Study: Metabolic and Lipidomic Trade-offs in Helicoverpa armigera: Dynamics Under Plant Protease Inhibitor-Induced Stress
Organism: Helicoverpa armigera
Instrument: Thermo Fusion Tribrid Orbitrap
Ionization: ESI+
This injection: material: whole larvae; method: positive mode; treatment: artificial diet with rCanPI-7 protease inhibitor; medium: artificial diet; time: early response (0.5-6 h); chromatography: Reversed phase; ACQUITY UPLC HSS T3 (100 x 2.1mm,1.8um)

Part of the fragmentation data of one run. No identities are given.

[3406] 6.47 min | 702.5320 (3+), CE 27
strong (>30%): 702.5384 503.3025 226.9500 177.1110 133.0852 89.0592
medium (5-30%): 362.9240 184.0717 173.5050 173.4955

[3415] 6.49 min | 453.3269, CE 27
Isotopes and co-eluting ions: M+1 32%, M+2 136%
strong (>30%): 453.3266
weak (<5%): 435.3297 408.1083 408.0774 408.0432 381.2941 134.0881 133.0847 89.0590

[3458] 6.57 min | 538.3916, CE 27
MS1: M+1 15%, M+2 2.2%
strong (>30%): 538.3906 464.3547
medium (5-30%): 463.3510 184.0718 104.1060
weak (<5%): 523.7627 478.3335 475.1711 464.3163 93.0693

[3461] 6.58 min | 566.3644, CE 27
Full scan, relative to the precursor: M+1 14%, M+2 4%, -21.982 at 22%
strong (>30%): 566.3638
medium (5-30%): 226.9497
weak (<5%): 548.3525 436.3024 435.2972 158.9627 123.0081

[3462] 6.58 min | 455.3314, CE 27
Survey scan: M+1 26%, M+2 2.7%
strong (>30%): 455.3313
weak (<5%): 449.5375 437.3392 357.1737 328.8316 157.9915 133.0849 108.8917 89.0589 85.1222

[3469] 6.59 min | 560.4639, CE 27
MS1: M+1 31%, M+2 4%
strong (>30%): 288.9201 220.9327
medium (5-30%): 362.3201 326.3849 282.9619 147.1156 93.9401 78.0861

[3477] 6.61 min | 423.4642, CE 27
strong (>30%): 423.4643
weak (<5%): 149.1317 147.1161 135.1161 123.1161 121.1005 109.1005 107.0850 95.0851 81.0695

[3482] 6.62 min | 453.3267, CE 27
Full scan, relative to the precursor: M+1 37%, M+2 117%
strong (>30%): 453.3267
weak (<5%): 381.2950 337.2669 313.3793 241.9978 239.1475 202.2595 134.0885 133.0849 89.0593

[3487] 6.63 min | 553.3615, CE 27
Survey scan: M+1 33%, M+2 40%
strong (>30%): 184.0721
medium (5-30%): 185.0758
weak (<5%): 485.2718 305.3678 288.9197 148.8736 148.8625 148.8529 148.8427 148.8328

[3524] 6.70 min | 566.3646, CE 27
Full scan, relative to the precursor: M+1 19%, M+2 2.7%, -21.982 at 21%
strong (>30%): 566.3640
medium (5-30%): 226.9498
weak (<5%): 548.3557 484.0115 450.4447 158.9629 75.9337

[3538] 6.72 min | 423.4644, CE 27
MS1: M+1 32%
strong (>30%): 423.4642
weak (<5%): 135.1162 107.0850 95.0851 81.0695

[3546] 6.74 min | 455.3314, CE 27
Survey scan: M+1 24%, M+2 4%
strong (>30%): 455.3310
weak (<5%): 455.4058 455.3910 455.2711 455.2563

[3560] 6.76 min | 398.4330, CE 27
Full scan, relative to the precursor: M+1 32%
strong (>30%): 398.4328
medium (5-30%): 363.3241
weak (<5%): 339.3240 265.8424 265.2480 149.0225 140.0904 138.0198 114.9718 84.9550

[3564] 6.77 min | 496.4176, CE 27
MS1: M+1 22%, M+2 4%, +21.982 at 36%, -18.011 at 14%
strong (>30%): 283.1729 184.0723 133.0851 89.0592
medium (5-30%): 452.2029 407.7957 328.3831 240.2295 195.1217 177.1107

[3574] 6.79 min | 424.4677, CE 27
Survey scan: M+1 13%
strong (>30%): 424.4679
weak (<5%): 406.9474 239.1473 220.9334 177.1114 133.0849 109.1002 93.0801 90.9759 89.0591

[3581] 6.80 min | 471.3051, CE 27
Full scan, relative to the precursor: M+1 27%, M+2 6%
strong (>30%): 471.3044 188.1267
medium (5-30%): 335.3177 332.8622 311.8887 288.3028 258.1979 129.0777 117.0663 89.0591

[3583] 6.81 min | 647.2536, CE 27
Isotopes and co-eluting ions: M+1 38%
strong (>30%): 437.2997 232.9063 164.9194
medium (5-30%): 519.3416 459.3210 377.2782 184.0727 148.8554 148.8461 142.9377

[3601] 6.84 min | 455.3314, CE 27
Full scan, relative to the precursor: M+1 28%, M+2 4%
strong (>30%): 455.3313
weak (<5%): 455.4062 455.3916 455.2716 455.2559

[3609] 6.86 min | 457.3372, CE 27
strong (>30%): 457.3380 85.0280
medium (5-30%): 398.3319 257.2653 256.2617 228.2023 227.1991 86.0313
weak (<5%): 397.3294 144.1013

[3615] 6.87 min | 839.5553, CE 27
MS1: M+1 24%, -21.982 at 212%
strong (>30%): 656.4891
medium (5-30%): 839.5548 780.4811 655.4850
weak (<5%): 456.3348 455.3314 184.0719 148.8470 148.8361 86.0957

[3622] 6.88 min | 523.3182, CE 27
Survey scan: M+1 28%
strong (>30%): 455.3311
weak (<5%): 463.3520 185.0758 184.0721

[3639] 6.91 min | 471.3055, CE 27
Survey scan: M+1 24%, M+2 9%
strong (>30%): 471.3054
medium (5-30%): 455.9948 349.9872 315.3356 188.1268 159.8230 89.0589

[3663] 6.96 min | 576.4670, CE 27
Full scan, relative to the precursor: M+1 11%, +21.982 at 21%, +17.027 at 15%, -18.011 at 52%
strong (>30%): 440.3083 280.2325 279.2303 278.2178 148.8485 148.8380 135.1157 121.1004 95.0851 81.0693

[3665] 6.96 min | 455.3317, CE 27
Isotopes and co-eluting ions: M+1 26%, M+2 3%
strong (>30%): 455.3311
weak (<5%): 455.4062 455.3909 455.2560

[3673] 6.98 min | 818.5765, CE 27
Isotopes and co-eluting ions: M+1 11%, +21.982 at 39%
strong (>30%): 184.0720
medium (5-30%): 635.4598 186.0762 185.0755
weak (<5%): 818.5746 759.4531 750.5000 146.9808 124.9989 86.0960

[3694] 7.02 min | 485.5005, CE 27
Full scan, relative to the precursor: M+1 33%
strong (>30%): 256.2615
medium (5-30%): 485.5005

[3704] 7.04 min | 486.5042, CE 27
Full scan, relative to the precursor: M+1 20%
strong (>30%): 257.2650 256.2616
medium (5-30%): 486.5041
weak (<5%): 285.2958 284.2927 229.2336 228.2309

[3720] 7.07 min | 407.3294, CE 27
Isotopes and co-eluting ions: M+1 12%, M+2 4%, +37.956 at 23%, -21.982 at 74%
strong (>30%): 407.3300 361.3245
medium (5-30%): 95.0848
weak (<5%): 360.3201 201.1628 159.1157 149.1312 135.1155 121.1003 109.1004

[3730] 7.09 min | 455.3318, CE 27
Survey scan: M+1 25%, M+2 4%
strong (>30%): 455.3309
weak (<5%): 455.4057 455.3910 455.2710 455.2563

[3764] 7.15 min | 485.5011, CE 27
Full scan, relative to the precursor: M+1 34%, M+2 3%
strong (>30%): 256.2617
medium (5-30%): 485.5009 284.2928 228.2306

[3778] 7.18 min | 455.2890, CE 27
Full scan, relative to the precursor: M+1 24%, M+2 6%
strong (>30%): 455.3310
weak (<5%): 455.4058 455.3906 455.2561

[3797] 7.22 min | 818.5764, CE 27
strong (>30%): 635.4603 184.0721
medium (5-30%): 759.4524 186.0764 185.0757 146.9809 86.0960
weak (<5%): 818.5808 595.4700 124.9990

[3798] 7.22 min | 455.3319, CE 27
strong (>30%): 455.3311
weak (<5%): 226.2512

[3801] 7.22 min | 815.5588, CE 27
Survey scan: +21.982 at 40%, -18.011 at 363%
strong (>30%): 184.0721
medium (5-30%): 185.0756
weak (<5%): 815.5562 747.4874 632.4862 232.9057 186.0765 124.9991 104.1064 86.0958

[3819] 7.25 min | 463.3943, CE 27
strong (>30%): 360.0262 359.0259
medium (5-30%): 430.0865 361.0230 342.0158 341.0155 167.0544 149.0440 91.0569
weak (<5%): 225.0416

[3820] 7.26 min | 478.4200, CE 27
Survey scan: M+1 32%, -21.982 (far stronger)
strong (>30%): 478.4197 200.1995
weak (<5%): 337.2714 256.2615 228.2303

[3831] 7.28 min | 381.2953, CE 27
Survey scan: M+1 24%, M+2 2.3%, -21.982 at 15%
strong (>30%): 381.2947
weak (<5%): 173.4969

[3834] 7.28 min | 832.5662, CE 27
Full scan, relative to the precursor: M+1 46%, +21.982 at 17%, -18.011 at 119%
strong (>30%): 184.0720
weak (<5%): 832.5597 185.0753 124.9989 86.0957

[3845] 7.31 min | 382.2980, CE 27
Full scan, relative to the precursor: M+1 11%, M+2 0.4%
strong (>30%): 382.2981
weak (<5%): 173.5009 116.0698

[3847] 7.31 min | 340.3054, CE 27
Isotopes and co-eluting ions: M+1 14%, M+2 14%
strong (>30%): 340.3055
medium (5-30%): 216.1808 149.1315 135.1161 123.1159 121.1005 109.1005 107.0849 95.0851 81.0694

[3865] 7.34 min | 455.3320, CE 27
strong (>30%): 455.3310
medium (5-30%): 256.2615 226.2511
weak (<5%): 411.3008 92.9890

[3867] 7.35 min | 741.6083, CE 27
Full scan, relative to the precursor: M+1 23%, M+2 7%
strong (>30%): 383.3011 382.2982 381.2950
medium (5-30%): 440.3392
weak (<5%): 706.5991 610.2023 589.7784 406.7434 381.3234 184.0719

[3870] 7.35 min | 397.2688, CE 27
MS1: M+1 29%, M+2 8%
strong (>30%): 335.8260 292.8787 183.0646 149.1314 132.0671 123.1159 81.0693 78.9697

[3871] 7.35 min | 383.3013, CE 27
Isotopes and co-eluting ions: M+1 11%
strong (>30%): 383.3015
medium (5-30%): 329.0076 148.8522 148.8417 148.8316 109.1005
weak (<5%): 257.0002 148.8629 147.1157 107.9776

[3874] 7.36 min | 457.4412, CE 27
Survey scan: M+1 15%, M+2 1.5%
strong (>30%): 457.4412
medium (5-30%): 284.2645 283.2611 201.2030 200.1996
weak (<5%): 256.2335 229.2341 228.2305 218.2099 85.0280

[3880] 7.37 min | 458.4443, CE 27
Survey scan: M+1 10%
strong (>30%): 458.4442
medium (5-30%): 285.2675 284.2644 283.2611 202.2060 201.2030 200.1995
weak (<5%): 229.2342 88.0751 85.0278

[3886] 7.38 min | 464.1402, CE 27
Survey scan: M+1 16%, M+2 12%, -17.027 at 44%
strong (>30%): 361.0232
medium (5-30%): 431.0834 360.0262 359.0254 343.0129 167.0542 149.0439 91.0569
weak (<5%): 341.0151 169.0508

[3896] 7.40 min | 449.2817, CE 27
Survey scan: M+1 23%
strong (>30%): 381.2947 90.9762
weak (<5%): 403.2755 329.2401

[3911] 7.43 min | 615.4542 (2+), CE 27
strong (>30%): 615.4531
medium (5-30%): 133.0850 89.0592
weak (<5%): 597.4418 416.2531 337.2311 319.2214 177.1104 173.5040 173.4949

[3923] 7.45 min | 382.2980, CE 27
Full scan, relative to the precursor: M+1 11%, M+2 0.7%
strong (>30%): 382.2981
weak (<5%): 120.8566 120.0017 116.0698

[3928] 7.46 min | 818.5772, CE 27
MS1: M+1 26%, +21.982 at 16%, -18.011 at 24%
strong (>30%): 184.0720
medium (5-30%): 635.4595 185.0756
weak (<5%): 818.5793 759.4524 750.5054 186.0762 124.9993 104.1064 86.0960

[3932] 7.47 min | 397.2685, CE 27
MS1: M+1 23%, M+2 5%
strong (>30%): 118.8387 115.8711 110.0100 88.9654

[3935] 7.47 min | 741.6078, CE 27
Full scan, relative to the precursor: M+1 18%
strong (>30%): 383.3009 382.2985 381.2950
medium (5-30%): 440.3386 232.9072 164.9196 148.8560 148.8458 148.8344
weak (<5%): 148.8248

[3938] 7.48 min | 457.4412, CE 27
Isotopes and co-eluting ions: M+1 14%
strong (>30%): 457.4411
medium (5-30%): 284.2645 283.2611 201.2030 200.1995
weak (<5%): 256.2339 255.2296 229.2340 228.2305 85.0279

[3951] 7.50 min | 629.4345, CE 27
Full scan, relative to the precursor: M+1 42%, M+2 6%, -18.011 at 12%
strong (>30%): 629.4315 356.0677 263.1236 247.1287
medium (5-30%): 355.0677 335.2168 317.2066 221.1134 133.0849 89.0591

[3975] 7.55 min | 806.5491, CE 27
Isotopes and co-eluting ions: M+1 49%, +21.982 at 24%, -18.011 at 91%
strong (>30%): 184.0720
weak (<5%): 622.2943 406.2420 124.9989 86.0957

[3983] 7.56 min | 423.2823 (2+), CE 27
strong (>30%): 405.3698 382.2982 277.2141 259.2035 147.0754 130.0491 129.0650
medium (5-30%): 378.3344 133.0853 89.0593

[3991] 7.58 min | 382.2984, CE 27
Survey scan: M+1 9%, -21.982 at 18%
strong (>30%): 382.2981
weak (<5%): 302.2254 213.2431 116.0700 102.1321 86.9270

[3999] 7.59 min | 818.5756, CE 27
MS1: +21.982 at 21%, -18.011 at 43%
strong (>30%): 184.0720
weak (<5%): 818.5865 635.4605 186.0764 185.0754 124.9990 86.0960

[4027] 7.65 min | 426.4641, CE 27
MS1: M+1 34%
strong (>30%): 426.4637
weak (<5%): 173.5006

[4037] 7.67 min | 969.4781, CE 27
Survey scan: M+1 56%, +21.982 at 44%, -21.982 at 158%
strong (>30%): 633.2131 337.2712 296.9486 278.9388
medium (5-30%): 969.4761 615.2029 479.2109 461.2010 198.9729 95.0849

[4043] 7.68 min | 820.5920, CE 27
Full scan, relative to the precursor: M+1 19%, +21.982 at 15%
strong (>30%): 184.0721
medium (5-30%): 761.4693 637.4756 186.0767 185.0754
weak (<5%): 820.5930 711.8403 309.1817 124.9990 86.0958

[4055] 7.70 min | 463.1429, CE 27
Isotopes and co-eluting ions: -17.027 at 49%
strong (>30%): 360.0261 359.0258
medium (5-30%): 430.0863 342.0157 341.0151 167.0542 149.0438 91.0569
weak (<5%): 343.9945 225.0412

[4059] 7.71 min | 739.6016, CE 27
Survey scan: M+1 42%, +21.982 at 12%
strong (>30%): 381.2948
weak (<5%): 627.0191 598.4883 493.6898 406.9731 406.8975 381.3234 381.2660 279.2303 96.0755

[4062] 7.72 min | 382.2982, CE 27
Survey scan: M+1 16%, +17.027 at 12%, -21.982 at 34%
strong (>30%): 382.2991
medium (5-30%): 330.2031 79.0419

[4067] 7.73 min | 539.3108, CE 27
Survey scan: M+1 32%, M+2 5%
strong (>30%): 142.9376

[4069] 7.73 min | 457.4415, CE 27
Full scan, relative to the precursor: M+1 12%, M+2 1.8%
strong (>30%): 457.4411
medium (5-30%): 284.2644 283.2610 201.2029 200.1995
weak (<5%): 401.2208 256.2332 229.2339 228.2305 85.0279

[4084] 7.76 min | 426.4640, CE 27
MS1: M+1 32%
strong (>30%): 426.4637
weak (<5%): 173.5033

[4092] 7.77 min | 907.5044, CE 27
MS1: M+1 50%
strong (>30%): 337.2714
weak (<5%): 407.0408 406.9875 406.9556 380.1353 190.9721 127.8551 95.0851 88.9459 84.9862

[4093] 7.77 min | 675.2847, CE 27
strong (>30%): 232.9062 164.9194
medium (5-30%): 551.3047 295.1494 261.1444 142.9376
weak (<5%): 539.3128 377.2647 321.2381 75.0560

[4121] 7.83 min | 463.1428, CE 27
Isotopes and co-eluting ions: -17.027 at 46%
strong (>30%): 360.0262 359.0259
medium (5-30%): 430.0865 342.0156 341.0153 167.0543 149.0439 91.0569
weak (<5%): 343.9954 225.0417

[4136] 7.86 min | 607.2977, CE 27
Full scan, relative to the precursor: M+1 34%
strong (>30%): 164.9194
medium (5-30%): 142.9376
weak (<5%): 539.3138 130.0490

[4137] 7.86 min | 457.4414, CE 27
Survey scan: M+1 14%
strong (>30%): 457.4412
medium (5-30%): 284.2644 283.2612 201.2030 200.1995
weak (<5%): 401.2224 255.2305 229.2336 168.8345 85.0279

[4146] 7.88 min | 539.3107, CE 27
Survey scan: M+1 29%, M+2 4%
strong (>30%): 142.9376
weak (<5%): 173.5009

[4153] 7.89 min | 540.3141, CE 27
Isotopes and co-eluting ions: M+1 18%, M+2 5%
strong (>30%): 142.9376
medium (5-30%): 340.3186 327.1989 133.0851 89.0593
weak (<5%): 479.2850 177.1111 167.9787 123.1160 103.0383

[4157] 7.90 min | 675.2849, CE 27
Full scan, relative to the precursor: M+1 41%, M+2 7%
strong (>30%): 232.9062 164.9194
medium (5-30%): 142.9377
weak (<5%): 551.3031 539.3130 408.3382 377.2650 295.1499 261.1438 184.0718

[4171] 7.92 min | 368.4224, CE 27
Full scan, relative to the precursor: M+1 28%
strong (>30%): 368.4224
weak (<5%): 173.5024

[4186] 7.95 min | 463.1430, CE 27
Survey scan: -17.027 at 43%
strong (>30%): 360.0262 359.0259
medium (5-30%): 430.0863 342.0157 341.0154 167.0543 149.0439 91.0569
weak (<5%): 225.0408 168.0541

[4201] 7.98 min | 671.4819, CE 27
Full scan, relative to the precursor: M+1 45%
strong (>30%): 671.4811
medium (5-30%): 337.2325 184.0721
weak (<5%): 393.2581 376.8170 375.2473 337.2539 335.2558 335.2171 319.2228

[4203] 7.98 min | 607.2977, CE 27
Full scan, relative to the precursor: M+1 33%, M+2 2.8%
strong (>30%): 164.9194
medium (5-30%): 142.9377
weak (<5%): 539.3124

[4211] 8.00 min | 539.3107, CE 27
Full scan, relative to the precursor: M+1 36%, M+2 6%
strong (>30%): 142.9376
weak (<5%): 104.1062

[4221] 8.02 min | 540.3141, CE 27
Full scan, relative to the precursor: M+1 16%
strong (>30%): 142.9377
medium (5-30%): 340.3177 327.1990 133.0852 89.0593
weak (<5%): 479.2855 383.0738 177.1113 143.9368 123.1159

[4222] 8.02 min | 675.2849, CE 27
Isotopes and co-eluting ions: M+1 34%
strong (>30%): 232.9064 164.9195
medium (5-30%): 142.9378
weak (<5%): 551.3037 539.3087 522.6139 483.3851 406.3312 261.1448 184.0722

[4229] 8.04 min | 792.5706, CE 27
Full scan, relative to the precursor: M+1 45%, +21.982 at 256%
strong (>30%): 184.0721
weak (<5%): 792.5695 609.4468 124.9990 86.0960

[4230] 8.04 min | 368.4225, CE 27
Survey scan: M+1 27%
strong (>30%): 368.4223
weak (<5%): 368.3676

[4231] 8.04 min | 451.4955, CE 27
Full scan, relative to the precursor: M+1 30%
strong (>30%): 451.4953
weak (<5%): 451.4218

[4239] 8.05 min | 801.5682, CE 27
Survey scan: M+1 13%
strong (>30%): 185.0755 184.0720
medium (5-30%): 306.8504 232.9063 222.8775 186.0762 164.9193 148.8503 148.8400 86.0958

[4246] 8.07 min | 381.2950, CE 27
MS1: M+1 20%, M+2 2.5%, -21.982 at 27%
strong (>30%): 381.2947
medium (5-30%): 341.3974 206.7582 133.0847 109.1006
weak (<5%): 111.9950 86.8619

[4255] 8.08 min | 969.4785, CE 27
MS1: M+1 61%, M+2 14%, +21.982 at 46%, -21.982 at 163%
strong (>30%): 633.2139 615.2015 461.2037 337.2718 278.9390
medium (5-30%): 969.4840 296.9505 198.9732 148.8488 148.8370

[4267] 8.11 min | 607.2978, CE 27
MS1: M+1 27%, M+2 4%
strong (>30%): 164.9194
medium (5-30%): 142.9376
weak (<5%): 539.3126 410.1000

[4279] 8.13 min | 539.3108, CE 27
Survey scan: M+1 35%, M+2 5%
strong (>30%): 142.9376
weak (<5%): 539.3124 521.4338 104.1065

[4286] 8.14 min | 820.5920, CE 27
strong (>30%): 637.4753 184.0721
medium (5-30%): 761.4679 186.0761 185.0757 146.9808 86.0960
weak (<5%): 636.4653 619.4679 133.0847

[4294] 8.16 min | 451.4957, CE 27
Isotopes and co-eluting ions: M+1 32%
strong (>30%): 451.4955
weak (<5%): 173.4967

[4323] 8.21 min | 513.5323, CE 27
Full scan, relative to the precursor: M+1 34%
strong (>30%): 513.5320 284.2928 256.2617

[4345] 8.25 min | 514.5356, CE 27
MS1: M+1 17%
strong (>30%): 514.5352 285.2962 284.2928 257.2651 256.2617
weak (<5%): 313.3258 284.3189 270.2803 228.2305 89.0592

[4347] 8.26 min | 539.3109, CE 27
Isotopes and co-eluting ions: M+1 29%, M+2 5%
strong (>30%): 142.9377
weak (<5%): 528.4081 478.5480 436.7162 393.6695 247.0771 156.1115 104.1060

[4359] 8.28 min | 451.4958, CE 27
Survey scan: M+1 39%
strong (>30%): 451.4955
weak (<5%): 406.9052 88.1047

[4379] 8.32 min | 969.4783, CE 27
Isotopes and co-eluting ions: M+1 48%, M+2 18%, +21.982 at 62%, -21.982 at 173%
strong (>30%): 633.2138 615.2015 337.2713 296.9494 278.9380
medium (5-30%): 969.4733 553.2454 461.2020 406.4430 198.9727

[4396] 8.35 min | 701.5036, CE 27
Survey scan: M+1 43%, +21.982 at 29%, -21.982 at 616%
strong (>30%): 701.5027
medium (5-30%): 445.2651 184.0721
weak (<5%): 684.4754 609.6445 555.4348 518.8481 506.1584 408.2507 299.2699

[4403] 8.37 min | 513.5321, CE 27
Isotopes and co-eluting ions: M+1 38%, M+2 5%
strong (>30%): 513.5319 284.2928 256.2617
medium (5-30%): 312.3240 228.2307

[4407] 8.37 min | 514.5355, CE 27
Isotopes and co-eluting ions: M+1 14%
strong (>30%): 514.5349 285.2962 284.2928 257.2651 256.2617
medium (5-30%): 313.3274 312.3236 229.2340 228.2310
weak (<5%): 89.0593

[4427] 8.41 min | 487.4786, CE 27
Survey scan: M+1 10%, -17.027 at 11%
strong (>30%): 487.4785
medium (5-30%): 258.2681 257.2650 257.2366 256.2616 256.2335
weak (<5%): 284.2652 259.2711 258.2399 255.2301

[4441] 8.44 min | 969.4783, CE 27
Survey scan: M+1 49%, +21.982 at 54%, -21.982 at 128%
strong (>30%): 633.2133 615.2034 337.2708 278.9386
medium (5-30%): 969.4755 553.2470 479.2099 461.2010 296.9492 198.9729

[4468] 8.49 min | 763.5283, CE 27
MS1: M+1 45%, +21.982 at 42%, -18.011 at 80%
strong (>30%): 763.5280
weak (<5%): 337.2327 184.0719 173.4993 84.8384 84.8350

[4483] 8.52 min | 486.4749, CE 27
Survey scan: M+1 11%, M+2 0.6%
strong (>30%): 486.4758
medium (5-30%): 285.2676 284.2646 230.2373 229.2342 228.2307
weak (<5%): 283.2614 258.2684 257.2651 256.2336

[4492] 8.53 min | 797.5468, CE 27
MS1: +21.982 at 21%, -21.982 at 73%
strong (>30%): 614.4799 184.0721
medium (5-30%): 797.5482 738.4712 613.4758 185.0756 86.0959
weak (<5%): 146.9807 124.9990 104.1061

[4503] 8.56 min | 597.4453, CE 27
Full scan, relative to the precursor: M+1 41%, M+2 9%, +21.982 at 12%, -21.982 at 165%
strong (>30%): 597.4449 319.2220 317.2063
medium (5-30%): 579.4351 301.2115 164.9194
weak (<5%): 319.2008 318.2133 247.1284 130.0491

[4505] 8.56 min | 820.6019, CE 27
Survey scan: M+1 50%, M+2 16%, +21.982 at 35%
strong (>30%): 637.4761 184.0721
medium (5-30%): 761.4673 86.0960
weak (<5%): 820.6105 185.0758 146.9810 124.9992 104.1064

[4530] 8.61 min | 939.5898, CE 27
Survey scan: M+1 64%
strong (>30%): 939.5892
weak (<5%): 661.4029

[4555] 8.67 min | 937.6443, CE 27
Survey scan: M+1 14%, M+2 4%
strong (>30%): 734.4199 565.2311 530.3052 529.3029 528.3004 473.2408 472.2373 417.1784 416.1756 415.1719

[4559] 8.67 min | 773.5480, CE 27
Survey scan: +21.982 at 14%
strong (>30%): 184.0721
medium (5-30%): 773.5475 185.0757
weak (<5%): 705.4759 124.9991 104.1063 86.0960

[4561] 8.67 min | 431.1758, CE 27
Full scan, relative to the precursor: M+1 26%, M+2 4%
strong (>30%): 431.1761
weak (<5%): 431.2460 431.1213 431.1068

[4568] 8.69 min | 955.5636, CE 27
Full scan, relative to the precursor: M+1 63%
strong (>30%): 955.5638
medium (5-30%): 751.5128
weak (<5%): 912.8629 619.0238 541.0834 484.3024 442.6721 406.7336 400.7409 111.9880

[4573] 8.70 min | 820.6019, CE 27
strong (>30%): 637.4761 184.0721
medium (5-30%): 761.4678 752.5200 86.0960
weak (<5%): 820.6060 637.5385 186.0762 185.0759 146.9807

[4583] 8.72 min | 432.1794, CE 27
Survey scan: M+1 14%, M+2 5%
strong (>30%): 432.1791
weak (<5%): 432.2486 432.2349 432.1237 432.1098

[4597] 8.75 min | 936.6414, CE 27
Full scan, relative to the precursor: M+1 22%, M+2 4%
strong (>30%): 733.4175 529.3029 528.3002 527.2973 473.2412 472.2379 471.2346 417.1786 416.1758 415.1721

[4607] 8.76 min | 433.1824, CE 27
strong (>30%): 433.1764
weak (<5%): 148.8448

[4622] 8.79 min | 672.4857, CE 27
strong (>30%): 672.4846
medium (5-30%): 336.2201 335.2169
weak (<5%): 392.2455 391.2435 338.2736 184.0719 177.1105 133.0851 89.0592
